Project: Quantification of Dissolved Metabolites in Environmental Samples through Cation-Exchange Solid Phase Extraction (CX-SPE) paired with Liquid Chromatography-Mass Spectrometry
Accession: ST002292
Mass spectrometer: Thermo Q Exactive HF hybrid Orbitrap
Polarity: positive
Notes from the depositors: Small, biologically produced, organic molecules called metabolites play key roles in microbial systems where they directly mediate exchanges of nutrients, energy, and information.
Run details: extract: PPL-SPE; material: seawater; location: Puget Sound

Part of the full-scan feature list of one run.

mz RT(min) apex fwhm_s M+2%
155.107 1.83 4.8e5 8 -
184.170 1.83 2.8e5 11 -
156.138 1.84 5.1e5 10 -
158.096 1.84 3.3e5 10 -
388.254 1.86 1.5e6 10 -
193.143 1.86 5.1e5 7 -
490.286 1.86 2.1e5 10 -
135.102 1.88 2.2e5 6 -
108.081 1.89 5.8e5 8 -
344.228 1.91 2.2e6 9 3
144.081 1.91 4.5e5 10 -
327.201 1.91 3.7e5 10 -
306.155 1.91 2.1e5 14 -
201.112 1.92 4.9e5 10 -
119.086 1.92 2.4e5 28 -
259.165 1.92 2.3e5 9 -
246.170 1.96 4.7e5 10 -
218.139 1.96 3.3e5 9 -
446.260 1.96 3.0e5 9 -
194.118 1.96 2.8e5 27 -
300.202 1.97 2.9e6 8 3
283.175 1.97 1.7e6 8 -
152.107 1.97 2.3e5 14 -
130.065 1.99 4.9e5 8 -
137.096 1.99 2.7e5 20 -
183.102 2.00 5.9e5 19 -
165.091 2.00 3.8e5 13 -
192.159 2.00 2.3e5 8 -
239.149 2.05 6.8e6 7 2
256.175 2.05 2.1e6 7 -
402.233 2.05 6.0e5 9 -
284.207 2.05 2.8e5 7 -
249.123 2.05 2.4e5 14 -
138.091 2.07 4.9e5 14 -
368.098 2.07 2.7e5 30 -
109.076 2.07 2.4e5 44 -
114.092 2.13 3.3e6 7 -
195.123 2.15 1.2e7 6 1
212.149 2.15 1.3e6 6 -
240.181 2.15 8.6e5 6 -
133.086 2.15 4.2e5 6 -
180.102 2.15 3.6e5 23 -
89.060 2.15 2.9e5 6 -
177.112 2.15 2.6e5 6 -
124.076 2.16 3.0e5 13 -
358.207 2.18 1.1e6 6 -
169.086 2.18 1.1e6 6 -
204.123 2.18 7.9e5 5 -
232.154 2.18 6.0e5 5 -
187.097 2.18 6.0e5 5 -
123.081 2.18 4.8e5 8 -
95.086 2.18 4.3e5 41 -
151.075 2.18 3.8e5 7 -
160.076 2.18 3.7e5 8 -
245.149 2.18 2.5e5 5 -
209.078 2.18 2.4e5 6 -
181.026 2.22 2.1e5 5 -
227.175 2.24 1.3e6 6 -
203.139 2.24 4.6e5 10 -
285.228 2.24 3.6e5 6 -
110.060 2.24 3.2e5 7 -
260.149 2.24 2.7e5 7 -
280.175 2.24 2.7e5 4 -
166.086 2.25 2.2e6 5 -
314.181 2.25 2.2e6 4 5
168.123 2.25 2.0e6 4 -
152.071 2.25 1.3e6 5 -
297.154 2.25 7.3e5 4 -
196.154 2.25 6.7e5 4 -
233.150 2.25 3.9e5 5 -
217.107 2.25 3.9e5 5 -
228.123 2.25 3.7e5 5 -
174.055 2.25 3.0e5 3 -
250.128 2.25 2.7e5 9 -
242.139 2.25 2.6e5 6 -
279.134 2.25 2.4e5 5 -
281.150 2.25 2.4e5 6 -
235.118 2.25 2.4e5 5 -
167.107 2.25 2.3e5 5 -
239.139 2.25 2.3e5 11 -
200.128 2.25 2.3e5 5 -
232.118 2.25 2.2e5 8 -
293.150 2.25 2.1e5 6 -
267.134 2.25 2.1e5 5 -
151.096 2.27 5.8e6 4 7
124.087 2.27 2.9e6 5 -
253.128 2.27 2.0e6 4 -
270.155 2.27 1.5e6 3 -
190.107 2.27 1.4e6 4 -
155.070 2.27 1.0e6 4 -
100.076 2.27 9.1e5 6 -
89.060 2.27 6.5e5 4 -
173.081 2.27 6.2e5 5 -
170.118 2.27 4.9e5 4 -
127.075 2.27 4.5e5 5 -
218.139 2.27 4.5e5 4 -
109.065 2.27 4.0e5 5 -
130.086 2.27 3.8e5 5 -
223.108 2.27 3.5e5 5 -
298.186 2.27 3.5e5 4 -
188.128 2.27 3.2e5 4 -
199.108 2.27 2.9e5 6 -
186.113 2.27 2.9e5 5 -
132.102 2.27 2.8e5 4 -
137.060 2.27 2.7e5 4 -
138.055 2.27 2.6e5 4 -
276.181 2.27 2.6e5 5 -
181.097 2.27 2.6e5 10 -
171.102 2.27 2.3e5 5 -
125.082 2.29 8.9e5 7 -
171.113 2.30 2.4e6 124 -
172.116 2.35 2.1e5 66 -
214.099 2.38 2.1e5 13 -
209.102 2.49 3.6e5 12 -
354.099 2.59 2.6e5 258 -
87.056 2.76 3.2e5 65 -
355.934 2.81 3.1e5 12 -
458.025 2.81 2.4e5 14 -
144.982 2.84 4.1e6 9 43
233.915 2.84 1.3e6 7 88
250.941 2.84 9.8e5 7 92
162.009 2.84 8.8e5 9 45
324.846 2.84 3.3e5 7 -
502.920 2.84 2.8e5 7 -
237.911 2.84 2.6e5 7 -
341.872 2.84 2.5e5 7 -
322.847 2.84 2.5e5 7 -
411.989 2.85 1.4e6 12 -
429.016 2.85 1.3e6 14 43
353.936 2.85 7.0e5 13 -
413.987 2.85 6.3e5 14 -
456.027 2.85 4.7e5 14 -
500.922 2.85 3.4e5 7 -
370.963 2.85 3.1e5 14 -
397.973 2.85 3.1e5 11 -
179.035 2.85 2.1e5 8 -
72.081 2.87 3.1e5 345 -
125.082 3.09 4.0e5 33 -
85.077 3.26 3.3e5 4 -
121.040 3.33 2.5e5 19 -
138.128 3.38 3.5e5 28 -
239.175 3.40 5.5e5 45 -
171.084 3.55 2.7e6 17 1
153.074 3.55 1.6e6 18 -
180.088 3.73 2.2e5 18 -
296.046 3.85 5.9e5 257 -
272.970 3.85 2.2e5 286 -
265.003 3.87 2.4e5 298 -
150.112 3.93 7.6e5 4 -
111.092 3.93 4.2e5 6 -
166.123 3.93 2.6e5 5 -
250.988 4.15 2.6e6 406 -
309.041 4.30 2.3e6 297 -
383.153 4.62 3.5e5 41 -
130.159 4.77 2.6e6 27 -
276.196 4.83 2.3e5 442 -
166.086 4.90 6.4e5 18 -
120.081 4.90 6.2e5 19 -
174.137 5.01 2.4e5 18 -
136.062 5.08 4.4e5 18 -
111.092 5.20 8.7e5 4 -
87.092 5.20 5.8e5 4 -
126.103 5.20 2.1e5 4 -
93.022 5.34 2.4e5 69 -
116.107 5.51 3.4e5 21 -
93.022 5.70 2.2e5 64 -
383.217 5.83 2.8e5 461 -
141.074 6.02 4.1e6 26 2
142.080 6.02 1.3e6 26 -
199.127 6.02 3.3e5 24 -
132.102 6.75 3.5e5 21 -
95.061 6.96 2.4e6 247 1
153.077 6.97 2.1e5 19 -
118.123 7.02 2.5e5 7 -
133.099 7.05 2.1e5 9 -
118.123 7.19 6.6e5 19 -
133.099 7.19 3.6e5 15 -
87.092 7.24 1.3e7 4 -
112.087 7.24 5.8e6 4 -
111.092 7.24 5.6e6 4 -
101.071 7.24 4.9e6 4 -
73.077 7.24 4.5e6 4 -
98.072 7.24 4.1e6 4 -
97.076 7.24 3.2e6 4 -
85.077 7.24 2.6e6 4 -
126.103 7.24 1.5e6 4 -
129.102 7.24 1.3e6 6 -
113.108 7.24 1.1e6 4 -
110.072 7.24 1.0e6 4 -
140.082 7.24 1.0e6 4 -
154.098 7.24 8.4e5 4 -
115.087 7.24 8.4e5 4 -
102.067 7.24 8.1e5 4 -
122.072 7.24 8.1e5 4 -
99.092 7.24 7.5e5 4 -
127.087 7.24 7.4e5 4 -
103.087 7.24 6.9e5 4 -
136.087 7.24 6.8e5 4 -
151.098 7.24 6.5e5 5 -
113.071 7.24 5.7e5 4 -
